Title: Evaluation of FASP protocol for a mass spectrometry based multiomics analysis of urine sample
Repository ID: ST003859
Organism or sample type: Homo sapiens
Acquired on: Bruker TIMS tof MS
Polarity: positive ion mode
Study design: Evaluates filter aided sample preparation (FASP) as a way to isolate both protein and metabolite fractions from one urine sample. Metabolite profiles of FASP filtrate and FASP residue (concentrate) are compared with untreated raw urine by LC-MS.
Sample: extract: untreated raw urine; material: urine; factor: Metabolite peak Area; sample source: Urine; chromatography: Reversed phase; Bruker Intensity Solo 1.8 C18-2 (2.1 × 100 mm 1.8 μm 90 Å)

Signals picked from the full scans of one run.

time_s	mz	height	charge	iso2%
106	175.116	2.1e3	-	-
107	145.047	9.2e3	1	-
107	245.146	2.8e3	-	-
108	283.037	7.9e3	1	-
108	219.131	6.2e3	1	-
108	251.110	5.1e3	1	-
108	158.115	4.7e3	-	-
108	110.069	4.2e3	1	-
108	185.125	1.8e3	-	-
108	243.141	6.3e3	1	-
108	212.001	4.5e3	-	-
108	223.115	3.8e3	-	-
108	330.114	2.9e3	1	-
109	269.070	7.8e3	-	-
109	485.130	6.4e3	-	-
109	100.074	3.2e3	-	-
109	73.027	2.5e3	-	-
109	114.089	1.9e3	-	-
110	353.066	5.9e3	1	-
110	241.126	3.7e3	1	-
110	84.043	3.7e3	-	-
110	57.033	3.6e3	-	-
110	375.047	3.3e3	1	-
110	109.074	1.9e3	-	-
111	256.100	9.0e3	-	-
111	211.066	5.5e3	1	-
111	370.093	3.3e3	-	-
111	177.037	8.0e3	-	-
111	115.048	6.7e3	1	-
111	229.078	3.1e3	1	-
111	316.098	2.5e3	-	-
112	55.017	2.4e3	-	-
113	189.084	5.4e3	1	-
113	38.963	2.5e3	-	-
113	163.048	2.6e3	-	-
113	511.121	1.8e3	-	-
114	247.088	6.3e3	1	-
114	262.099	2.8e3	-	-
114	305.129	1.9e3	1	-
115	254.084	6.8e3	-	-
115	82.027	3.5e3	-	-
115	166.047	2.1e3	-	-
115	283.135	2.0e3	-	-
115	151.048	2.0e3	-	-
115	53.038	1.9e3	-	-
115	377.091	2.5e3	-	-
115	148.037	1.8e3	-	-
116	125.032	6.4e3	-	-
116	54.033	2.3e3	-	-
116	167.042	4.4e3	1	-
118	227.063	2.0e3	-	-
118	542.050	2.0e3	1	-
118	68.048	7.5e3	-	-
118	268.058	4.3e3	-	-
120	168.110	5.2e3	-	-
120	190.058	1.9e3	-	-
122	307.037	2.9e3	1	-
122	139.048	2.7e3	-	-
122	208.068	1.8e3	-	-
123	196.058	2.1e3	-	-
126	226.079	7.9e3	1	-
126	177.084	2.6e3	-	-
126	749.271	1.9e3	1	-
127	221.061	2.3e3	-	-
127	406.176	5.5e3	1	-
127	371.108	5.5e3	-	-
127	368.150	5.1e3	1	-
127	275.156	5.0e3	1	-
127	112.049	4.0e3	-	-
127	357.208	2.8e3	1	-
127	294.116	2.5e3	-	-
127	397.152	2.3e3	1	-
127	124.074	2.1e3	-	-
128	245.146	8.8e3	1	-
128	231.094	7.8e3	-	-
128	359.187	7.8e3	1	-
128	304.145	6.8e3	1	-
128	157.069	5.7e3	-	-
128	343.157	5.2e3	-	-
128	282.188	4.5e3	-	-
128	328.099	3.4e3	-	-
128	124.048	2.6e3	-	-
128	224.136	2.5e3	-	-
128	342.140	1.9e3	-	-
128	512.189	1.9e3	-	-
129	330.113	6.5e3	1	-
129	278.110	3.6e3	-	-
129	313.047	3.5e3	-	-
129	255.130	3.4e3	-	-
129	228.083	3.3e3	-	-
129	293.120	3.3e3	-	-
129	345.062	3.0e3	-	-
129	352.057	2.7e3	-	-
129	69.044	2.5e3	-	-
129	80.048	2.4e3	-	-
129	355.119	2.2e3	-	-
129	254.146	2.2e3	-	-
129	213.094	2.1e3	-	-
129	465.208	2.1e3	3	-
129	155.079	2.1e3	-	-
